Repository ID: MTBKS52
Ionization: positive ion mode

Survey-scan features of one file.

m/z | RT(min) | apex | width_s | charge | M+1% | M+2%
199.982 | 17.91 | 4.6e1 | 4 | - | - | -
434.719 | 17.91 | 2.7e1 | 4 | - | - | -
508.702 | 17.91 | 1.9e1 | 4 | - | - | -
108.963 | 17.91 | 1.5e1 | 7 | - | - | -
453.780 | 17.92 | 5.4e1 | 3 | - | - | -
163.984 | 17.92 | 1.6e1 | 6 | - | - | -
152.995 | 17.92 | 1.3e1 | 6 | - | - | -
408.781 | 17.93 | 4.3e1 | 3 | - | - | -
287.891 | 17.93 | 3.2e1 | 4 | - | - | -
246.858 | 17.93 | 3.0e1 | 5 | - | - | -
304.884 | 17.93 | 3.0e1 | 7 | - | - | -
300.889 | 17.93 | 2.2e1 | 6 | - | - | -
468.775 | 17.93 | 1.2e1 | 4 | - | - | -
213.889 | 17.94 | 4.2e1 | 4 | - | - | -
131.970 | 17.94 | 2.5e1 | 4 | - | - | -
262.856 | 17.94 | 2.4e1 | 5 | - | - | -
102.023 | 17.94 | 1.3e1 | 5 | - | - | -
112.957 | 17.94 | 5.0e1 | 7 | - | - | -
145.933 | 17.94 | 4.8e1 | 7 | - | - | -
136.460 | 17.94 | 1.1e1 | 6 | - | - | -
425.777 | 17.95 | 1.1e1 | 6 | - | - | -
210.924 | 17.96 | 4.3e1 | 8 | - | - | -
110.518 | 17.96 | 3.4e1 | 18 | - | - | -
236.945 | 17.96 | 2.8e1 | 10 | - | - | -
405.790 | 17.96 | 2.4e1 | 7 | - | - | -
146.974 | 17.96 | 2.3e1 | 4 | - | - | -
235.947 | 17.96 | 1.7e1 | 7 | - | - | -
134.477 | 17.96 | 1.5e1 | 4 | - | - | -
334.874 | 17.97 | 4.7e1 | 3 | - | - | -
455.768 | 17.97 | 2.7e1 | 3 | - | - | -
500.752 | 17.97 | 1.5e1 | 5 | - | - | -
350.864 | 17.98 | 3.9e1 | 4 | - | - | -
112.016 | 17.98 | 3.4e1 | 5 | - | - | -
144.981 | 17.98 | 3.0e1 | 12 | - | - | -
426.847 | 17.98 | 2.0e1 | 3 | - | - | -
420.780 | 17.98 | 1.6e1 | 5 | - | - | -
206.429 | 17.98 | 1.5e1 | 5 | - | - | -
185.960 | 17.99 | 3.9e1 | 3 | - | - | -
293.845 | 17.99 | 3.7e1 | 6 | - | - | -
185.916 | 17.99 | 1.9e1 | 17 | - | - | -
147.967 | 17.99 | 5.4e1 | 14 | - | - | -
223.910 | 17.99 | 2.5e1 | 10 | - | - | -
308.840 | 17.99 | 1.3e1 | 5 | - | - | -
109.018 | 18.00 | 1.5e1 | 9 | - | - | -
385.818 | 18.01 | 5.9e1 | 4 | - | - | -
159.967 | 18.01 | 5.5e1 | 28 | - | - | -
206.427 | 18.01 | 1.5e1 | 9 | - | - | -
110.965 | 18.01 | 1.2e1 | 5 | - | - | -
414.745 | 18.02 | 4.9e1 | 4 | 1 | 42 | -
305.864 | 18.02 | 4.2e1 | 13 | - | - | -
125.968 | 18.02 | 1.6e1 | 5 | - | - | -
133.970 | 18.03 | 3.1e1 | 10 | - | - | -
249.384 | 18.03 | 2.0e1 | 9 | 2 | 46 | -
127.453 | 18.03 | 1.7e1 | 10 | - | - | -
225.894 | 18.03 | 1.7e1 | 8 | - | - | -
146.972 | 18.03 | 1.6e1 | 4 | - | - | -
125.470 | 18.04 | 2.2e1 | 14 | - | - | -
486.762 | 18.04 | 1.6e1 | 7 | - | - | -
223.906 | 18.05 | 2.5e1 | 12 | - | - | -
126.961 | 18.05 | 1.6e1 | 4 | - | - | -
414.737 | 18.05 | 5.3e1 | 6 | - | - | -
112.957 | 18.05 | 5.1e1 | 9 | - | - | -
556.676 | 18.05 | 1.6e1 | 5 | - | - | -
259.881 | 18.06 | 2.3e1 | 6 | - | - | -
562.642 | 18.06 | 1.5e1 | 4 | - | - | -
387.820 | 18.06 | 1.3e1 | 10 | - | - | -
426.850 | 18.06 | 1.2e1 | 3 | - | - | -
131.970 | 18.07 | 2.6e1 | 9 | - | - | -
309.832 | 18.07 | 1.8e1 | 3 | - | - | -
579.657 | 18.07 | 1.2e1 | 10 | - | - | -
208.936 | 18.07 | 1.2e1 | 3 | - | - | -
402.831 | 18.07 | 1.1e1 | 4 | - | - | -
293.844 | 18.08 | 5.8e1 | 16 | - | - | -
385.824 | 18.08 | 3.9e1 | 3 | - | - | -
185.962 | 18.08 | 3.5e1 | 7 | - | - | -
210.919 | 18.08 | 2.7e1 | 6 | - | - | -
386.837 | 18.08 | 2.6e1 | 3 | - | - | -
191.925 | 18.08 | 1.2e1 | 2 | - | - | -
220.878 | 18.08 | 1.1e1 | 5 | - | - | -
156.968 | 18.09 | 3.0e1 | 6 | - | - | -
134.472 | 18.09 | 1.4e1 | 14 | - | - | -
136.458 | 18.10 | 1.1e1 | 5 | - | - | -
334.868 | 18.10 | 5.8e1 | 12 | - | - | -
398.752 | 18.10 | 1.4e1 | 5 | - | - | -
156.964 | 18.11 | 2.6e1 | 8 | - | - | -
414.741 | 18.12 | 4.8e1 | 12 | - | - | -
310.848 | 18.12 | 4.4e1 | 5 | - | - | -
412.756 | 18.12 | 1.7e1 | 2 | - | - | -
125.962 | 18.12 | 1.2e1 | 6 | - | - | -
165.447 | 18.13 | 4.7e1 | 13 | - | - | -
406.787 | 18.13 | 1.1e1 | 3 | - | - | -
288.890 | 18.13 | 1.1e1 | 3 | - | - | -
244.871 | 18.14 | 1.8e1 | 5 | - | - | -
285.896 | 18.14 | 1.3e1 | 6 | - | - | -
145.932 | 18.15 | 4.1e1 | 8 | - | - | -
185.919 | 18.16 | 1.3e1 | 5 | - | - | -
203.396 | 18.16 | 1.3e1 | 6 | - | - | -
263.860 | 18.16 | 2.7e1 | 4 | - | - | -
247.866 | 18.16 | 1.6e1 | 8 | - | - | -
310.842 | 18.17 | 3.2e1 | 4 | - | - | -
156.968 | 18.18 | 2.5e1 | 3 | - | - | -
139.964 | 18.19 | 6.1e1 | 14 | - | - | -
210.924 | 18.19 | 1.8e1 | 6 | - | - | -
230.888 | 18.19 | 1.3e1 | 5 | - | - | -
131.973 | 18.20 | 1.6e1 | 7 | - | - | -
287.884 | 18.21 | 5.7e1 | 10 | - | - | -
334.866 | 18.21 | 4.7e1 | 6 | - | - | -
363.788 | 18.21 | 2.8e1 | 12 | - | - | -
275.885 | 18.21 | 1.9e1 | 5 | - | - | -
140.995 | 18.21 | 1.1e1 | 4 | - | - | -
241.882 | 18.21 | 2.8e1 | 8 | - | - | -
294.846 | 18.21 | 1.5e1 | 6 | - | - | -
153.940 | 18.21 | 1.3e1 | 5 | - | - | -
262.860 | 18.22 | 1.4e1 | 6 | - | - | -
115.965 | 18.23 | 3.4e1 | 13 | - | - | -
408.777 | 18.23 | 3.4e1 | 9 | - | - | -
410.760 | 18.24 | 2.2e1 | 5 | - | - | -
386.834 | 18.24 | 1.3e1 | 6 | - | - | -
154.990 | 18.25 | 5.2e1 | 6 | - | - | -
291.856 | 18.25 | 1.7e1 | 10 | - | - | -
108.962 | 18.25 | 1.1e1 | 5 | - | - | -
111.969 | 18.26 | 5.4e1 | 9 | - | - | -
139.962 | 18.27 | 5.6e1 | 15 | - | - | -
118.943 | 18.27 | 1.8e1 | 4 | - | - | -
455.754 | 18.27 | 1.1e1 | 4 | - | - | -
338.841 | 18.27 | 4.3e1 | 7 | - | - | -
145.935 | 18.27 | 4.3e1 | 4 | - | - | -
263.864 | 18.27 | 3.3e1 | 8 | - | - | -
100.932 | 18.28 | 1.2e1 | 3 | - | - | -
235.867 | 18.28 | 1.1e1 | 3 | - | - | -
143.959 | 18.30 | 5.5e1 | 26 | - | - | -
139.966 | 18.30 | 5.1e1 | 6 | - | - | -
153.944 | 18.30 | 1.3e1 | 6 | - | - | -
111.020 | 18.32 | 2.4e1 | 5 | - | - | -
135.944 | 18.32 | 1.5e1 | 5 | - | - | -
100.506 | 18.32 | 1.3e1 | 9 | - | - | -
263.868 | 18.32 | 3.3e1 | 5 | - | - | -
112.953 | 18.33 | 1.9e1 | 5 | - | - | -
305.872 | 18.35 | 1.6e1 | 4 | - | - | -
145.929 | 18.36 | 3.7e1 | 7 | - | - | -
293.839 | 18.37 | 2.4e1 | 3 | - | - | -
334.871 | 18.37 | 2.3e1 | 3 | - | - | -
184.980 | 18.37 | 1.1e1 | 3 | - | - | -
156.967 | 18.40 | 1.3e1 | 4 | - | - | -
146.939 | 18.41 | 1.8e1 | 11 | - | - | -
244.864 | 18.41 | 1.1e1 | 5 | - | - | -
117.934 | 18.42 | 3.2e1 | 17 | - | - | -
137.963 | 18.42 | 1.3e1 | 6 | - | - | -
408.782 | 18.43 | 2.1e1 | 8 | - | - | -
163.940 | 18.43 | 1.2e1 | 8 | - | - | -
234.944 | 18.43 | 1.6e1 | 5 | - | - | -
139.964 | 18.44 | 5.2e1 | 16 | - | - | -
363.785 | 18.45 | 1.1e1 | 4 | - | - | -
142.962 | 18.46 | 4.5e1 | 17 | - | - | -
111.970 | 18.46 | 2.5e1 | 3 | - | - | -
241.882 | 18.46 | 1.8e1 | 9 | - | - | -
193.919 | 18.48 | 3.7e1 | 9 | - | - | -
303.874 | 18.50 | 1.6e1 | 8 | - | - | -
186.953 | 18.51 | 3.9e1 | 5 | - | - | -
276.886 | 18.51 | 1.3e1 | 5 | - | - | -
408.787 | 18.52 | 1.5e1 | 9 | - | - | -
262.860 | 18.53 | 1.6e1 | 3 | - | - | -
256.889 | 18.54 | 1.3e1 | 4 | - | - | -
117.934 | 18.54 | 3.8e1 | 5 | - | - | -
186.959 | 18.54 | 3.5e1 | 4 | - | - | -
414.741 | 18.54 | 1.9e1 | 5 | 1 | 32 | -
182.973 | 18.57 | 2.9e1 | 3 | - | - | -
107.950 | 18.57 | 1.8e1 | 12 | - | - | -
115.962 | 18.57 | 1.4e1 | 5 | - | - | -
143.959 | 18.58 | 4.0e1 | 11 | - | - | -
114.962 | 18.59 | 1.9e1 | 5 | - | - | -
363.791 | 18.59 | 1.3e1 | 6 | - | - | -
287.885 | 18.63 | 1.3e1 | 5 | - | - | -
145.930 | 18.64 | 4.2e1 | 14 | - | - | -
137.972 | 18.64 | 1.1e1 | 2 | - | - | -
107.953 | 18.65 | 2.0e1 | 4 | - | - | -
234.945 | 18.65 | 1.2e1 | 9 | - | - | -
246.860 | 18.66 | 3.0e1 | 7 | - | - | -
112.955 | 18.66 | 1.1e1 | 5 | - | - | -
262.855 | 18.68 | 1.2e1 | 4 | - | - | -
100.932 | 18.70 | 2.7e1 | 21 | - | - | -
235.866 | 18.70 | 1.1e1 | 4 | - | - | -
186.956 | 18.71 | 3.3e1 | 10 | - | - | -
193.923 | 18.71 | 2.7e1 | 4 | - | - | -
146.937 | 18.71 | 2.4e1 | 9 | - | - | -
139.019 | 18.73 | 1.1e1 | 3 | - | - | -
246.864 | 18.74 | 2.6e1 | 11 | - | - | -
130.967 | 18.76 | 4.3e1 | 17 | - | - | -
139.966 | 18.76 | 2.2e1 | 5 | - | - | -
235.870 | 18.76 | 1.9e1 | 5 | - | - | -
163.939 | 18.77 | 1.6e1 | 13 | - | - | -
241.880 | 18.78 | 1.3e1 | 7 | - | - | -
262.858 | 18.78 | 1.1e1 | 5 | - | - | -
258.885 | 18.81 | 2.8e1 | 5 | - | - | -
142.965 | 18.82 | 2.6e1 | 4 | - | - | -
186.958 | 18.82 | 3.0e1 | 10 | 1 | 14 | -
193.921 | 18.82 | 1.8e1 | 8 | - | - | -
143.958 | 18.88 | 3.7e1 | 13 | - | - | -
107.947 | 18.88 | 2.3e1 | 6 | - | - | -
107.951 | 18.92 | 2.6e1 | 26 | - | - | -
142.960 | 18.92 | 2.6e1 | 7 | - | - | -
100.931 | 18.94 | 1.7e1 | 6 | - | - | -
135.945 | 18.98 | 3.4e1 | 25 | - | - | -
146.937 | 18.98 | 2.5e1 | 7 | - | - | -
143.957 | 18.98 | 3.7e1 | 8 | - | - | -
182.963 | 18.99 | 1.2e1 | 4 | - | - | -
159.965 | 19.04 | 1.2e1 | 3 | - | - | -
135.944 | 19.06 | 3.6e1 | 12 | - | - | -
100.932 | 19.07 | 1.8e1 | 10 | - | - | -
143.964 | 19.08 | 2.7e1 | 3 | - | - | -
338.838 | 19.09 | 1.1e1 | 4 | - | - | -
186.955 | 19.09 | 2.4e1 | 9 | - | - | -
414.737 | 19.11 | 1.3e1 | 3 | - | - | -
258.883 | 19.13 | 2.3e1 | 4 | - | - | -
235.866 | 19.13 | 1.1e1 | 4 | - | - | -
145.933 | 19.15 | 4.9e1 | 7 | - | - | -
107.949 | 19.15 | 2.6e1 | 9 | - | - | -
145.929 | 19.19 | 4.6e1 | 7 | - | - | -
100.934 | 19.20 | 1.9e1 | 6 | - | - | -
193.919 | 19.20 | 1.3e1 | 8 | - | - | -
195.913 | 19.24 | 1.2e1 | 11 | - | - | -
186.959 | 19.25 | 2.9e1 | 5 | - | - | -
146.937 | 19.25 | 2.3e1 | 15 | - | - | -
143.957 | 19.26 | 2.7e1 | 6 | - | - | -
145.932 | 19.27 | 3.9e1 | 5 | - | - | -
143.962 | 19.30 | 2.7e1 | 10 | - | - | -
139.964 | 19.33 | 1.3e1 | 15 | - | - | -
139.024 | 19.34 | 1.1e1 | 6 | - | - | -
186.959 | 19.43 | 1.8e1 | 5 | - | - | -
139.020 | 19.46 | 1.2e1 | 3 | - | - | -
